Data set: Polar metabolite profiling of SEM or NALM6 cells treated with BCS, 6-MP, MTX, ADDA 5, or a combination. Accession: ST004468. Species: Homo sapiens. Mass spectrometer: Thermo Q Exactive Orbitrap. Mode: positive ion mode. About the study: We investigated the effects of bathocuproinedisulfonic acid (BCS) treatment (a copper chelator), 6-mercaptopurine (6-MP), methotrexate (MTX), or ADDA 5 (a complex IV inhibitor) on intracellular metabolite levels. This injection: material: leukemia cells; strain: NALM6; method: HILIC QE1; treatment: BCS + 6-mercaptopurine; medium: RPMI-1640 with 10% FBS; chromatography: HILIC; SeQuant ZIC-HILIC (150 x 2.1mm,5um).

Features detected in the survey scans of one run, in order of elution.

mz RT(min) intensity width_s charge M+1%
376.087 8.11 1.3e5 18 - -
349.087 8.11 1.3e5 18 - -
431.092 8.11 1.2e5 14 - -
252.071 8.11 1.2e5 11 - -
410.129 8.11 1.2e5 16 - -
223.071 8.11 1.1e5 39 - -
194.066 8.14 5.2e5 21 - -
88.039 8.14 3.0e5 14 - -
163.050 8.14 1.8e5 124 - -
370.076 8.14 1.8e5 8 - -
178.108 8.14 1.4e5 42 - -
345.042 8.14 1.3e5 8 - -
435.019 8.14 1.3e5 10 - -
199.071 8.14 1.2e5 37 - -
392.118 8.14 1.1e5 19 - -
176.055 8.16 2.4e5 21 - -
626.978 8.16 2.3e5 16 - -
334.076 8.16 1.9e5 19 - -
364.098 8.16 1.5e5 16 - -
348.091 8.16 1.4e5 8 - -
264.084 8.16 1.1e5 10 - -
104.070 8.19 7.9e5 18 - -
303.082 8.19 6.5e5 14 - -
178.071 8.19 4.4e5 22 - -
361.085 8.19 3.8e5 16 - -
179.045 8.19 3.1e5 13 - -
231.061 8.19 2.5e5 21 - -
146.980 8.19 2.0e5 24 - -
170.044 8.19 1.5e5 39 - -
290.240 8.19 8.6e4 16 - -
339.103 8.22 6.5e5 34 - -
498.108 8.22 5.8e5 10 - -
246.108 8.22 3.1e5 29 - -
249.071 8.22 2.8e5 16 - -
224.076 8.22 2.1e5 26 - -
445.977 8.22 1.5e5 103 - -
152.016 8.22 1.5e5 100 - -
313.011 8.22 1.4e5 18 - -
181.990 8.22 1.4e5 58 - -
124.075 8.22 1.0e5 16 - -
274.103 8.24 9.8e5 31 1 13
530.037 8.24 7.8e5 11 1 18
508.110 8.24 6.3e5 10 - -
252.107 8.24 6.2e5 10 - -
156.042 8.24 3.9e5 14 - -
232.092 8.24 3.6e5 22 - -
393.102 8.24 3.1e5 19 - -
340.087 8.24 2.4e5 42 - -
285.069 8.24 2.4e5 16 - -
358.367 8.24 2.3e5 23 - -
229.129 8.24 2.2e5 31 - -
355.067 8.24 2.1e5 18 - -
365.118 8.24 1.5e5 27 - -
179.063 8.24 1.5e5 107 - -
221.003 8.24 1.3e5 19 - -
203.062 8.24 1.3e5 68 - -
91.723 8.24 9.8e4 11 - -
329.097 8.24 9.2e4 11 - -
228.097 8.24 9.1e4 10 - -
148.068 8.27 8.4e5 11 - -
148.012 8.27 6.1e5 10 - -
158.096 8.27 2.3e5 141 - -
203.114 8.27 2.3e5 11 - -
106.086 8.27 1.8e5 16 - -
346.124 8.27 1.7e5 13 - -
350.119 8.27 1.6e5 42 - -
87.044 8.27 1.5e5 14 - -
130.089 8.27 1.5e5 8 - -
146.165 8.27 1.2e5 43 - -
89.055 8.27 1.2e5 10 - -
267.083 8.27 9.2e4 13 - -
136.112 8.27 9.1e4 11 - -
289.055 8.27 8.8e4 13 - -
179.027 8.30 8.5e4 13 - -
131.034 8.32 8.0e5 14 - -
206.055 8.32 6.5e5 14 - -
85.028 8.32 4.2e5 14 - -
391.097 8.32 3.9e5 16 - -
351.032 8.32 2.8e5 6 - -
175.071 8.32 2.3e5 13 - -
192.024 8.32 2.3e5 11 - -
153.070 8.32 1.7e5 13 - -
303.101 8.32 1.6e5 16 - -
422.140 8.32 1.6e5 11 - -
185.070 8.32 1.5e5 14 - -
125.000 8.32 1.5e5 23 - -
311.108 8.32 1.2e5 13 - -
238.044 8.35 5.4e5 13 - -
262.050 8.35 3.4e5 23 - -
181.060 8.35 2.7e5 16 - -
80.049 8.35 1.4e5 11 - -
136.021 8.35 1.2e5 103 - -
95.060 8.35 1.0e5 8 - -
198.051 8.38 3.3e5 13 - -
150.076 8.38 3.2e5 18 - -
102.091 8.38 1.3e5 14 - -
522.251 8.38 8.9e4 14 - -
79.043 8.38 8.1e4 8 - -
110.057 8.43 7.4e5 13 - -
190.082 8.43 1.7e5 14 - -
407.129 8.43 1.4e5 16 - -
200.183 8.43 1.3e5 29 - -
169.060 8.43 1.0e5 18 - -
331.113 8.43 9.2e4 10 - -
390.102 8.43 8.7e4 10 - -
345.105 8.46 2.6e5 11 - -
184.065 8.46 1.9e5 27 - -
222.097 8.46 1.8e5 48 - -
139.086 8.46 7.6e4 24 - -
136.060 8.48 7.2e5 13 - -
350.071 8.48 6.3e5 16 1 20
134.044 8.48 3.9e5 19 - -
298.096 8.48 2.1e5 10 - -
120.044 8.48 1.8e5 108 - -
543.025 8.48 1.8e5 18 - -
280.102 8.48 1.6e5 43 - -
246.060 8.48 1.4e5 56 - -
152.070 8.48 1.4e5 74 - -
145.060 8.48 1.3e5 31 - -
584.144 8.48 1.3e5 23 - -
234.148 8.48 1.2e5 10 - -
449.103 8.48 1.2e5 35 - -
244.081 8.48 1.2e5 18 - -
100.039 8.48 1.2e5 63 - -
359.108 8.48 1.2e5 29 - -
378.103 8.48 1.1e5 18 - -
476.114 8.48 1.0e5 10 - -
159.076 8.48 9.5e4 16 - -
139.055 8.51 5.2e5 16 - -
463.118 8.51 4.3e5 16 1 23
237.108 8.51 3.4e5 26 - -
96.044 8.51 3.0e5 21 - -
530.054 8.51 3.0e5 16 - -
309.079 8.51 2.3e5 16 - -
475.094 8.51 2.1e5 24 - -
688.134 8.51 1.9e5 10 - -
311.050 8.51 1.8e5 21 - -
104.110 8.51 1.7e5 14 - -
428.093 8.51 1.4e5 16 - -
304.102 8.51 1.3e5 10 - -
388.135 8.51 1.3e5 32 - -
240.107 8.51 1.1e5 19 - -
92.046 8.51 1.1e5 13 - -
376.098 8.54 1.6e5 14 - -
104.103 8.54 1.4e5 16 - -
505.029 8.56 2.1e5 18 - -
376.026 8.56 1.9e5 14 - -
146.081 8.56 7.1e4 13 - -
124.093 8.59 5.9e5 11 - -
560.078 8.59 5.6e5 18 1 17
488.066 8.59 2.8e5 11 1 49
340.079 8.59 2.3e5 10 - -
324.085 8.59 1.7e5 13 - -
311.094 8.62 1.5e5 13 - -
356.075 8.62 1.5e5 11 - -
170.081 8.62 1.2e5 35 - -
272.999 8.62 1.1e5 11 - -
136.112 8.62 8.7e4 11 - -
100.063 8.64 9.6e5 16 - -
345.034 8.64 9.1e5 8 - -
153.077 8.64 4.6e5 31 - -
510.067 8.64 4.6e5 19 - -
981.141 8.64 2.8e5 14 1 43
123.079 8.64 2.8e5 18 - -
279.082 8.64 2.3e5 18 - -
367.016 8.64 1.7e5 14 - -
176.961 8.64 1.7e5 11 - -
117.066 8.64 1.6e5 23 - -
480.079 8.64 1.6e5 23 - -
167.092 8.64 1.5e5 8 - -
137.082 8.64 1.4e5 45 - -
155.010 8.64 1.3e5 23 - -
126.066 8.64 1.2e5 85 - -
362.032 8.64 1.2e5 21 - -
213.159 8.64 1.1e5 14 - -
198.076 8.67 8.2e5 24 - -
234.097 8.67 7.1e5 29 - -
85.039 8.67 6.4e5 10 - -
479.086 8.67 6.1e5 16 - -
81.045 8.67 4.9e5 8 - -
111.066 8.67 3.8e5 11 - -
154.050 8.67 3.6e5 31 - -
454.118 8.67 2.9e5 16 - -
420.085 8.67 2.9e5 16 - -
250.998 8.67 2.6e5 16 - -
438.221 8.67 2.3e5 34 - -
336.140 8.67 2.0e5 19 - -
149.082 8.67 1.9e5 27 - -
82.052 8.67 1.3e5 10 - -
145.049 8.67 1.2e5 23 - -
194.044 8.67 1.1e5 14 - -
355.011 8.67 9.4e4 10 - -
189.196 8.67 8.0e4 11 - -
261.071 8.70 5.5e5 16 - -
493.075 8.70 2.6e5 19 1 51
152.034 8.70 1.9e5 118 - -
312.092 8.70 1.2e5 29 - -
448.047 8.70 7.6e4 8 - -
267.083 8.70 7.6e4 11 - -
437.092 8.72 3.1e5 23 - -
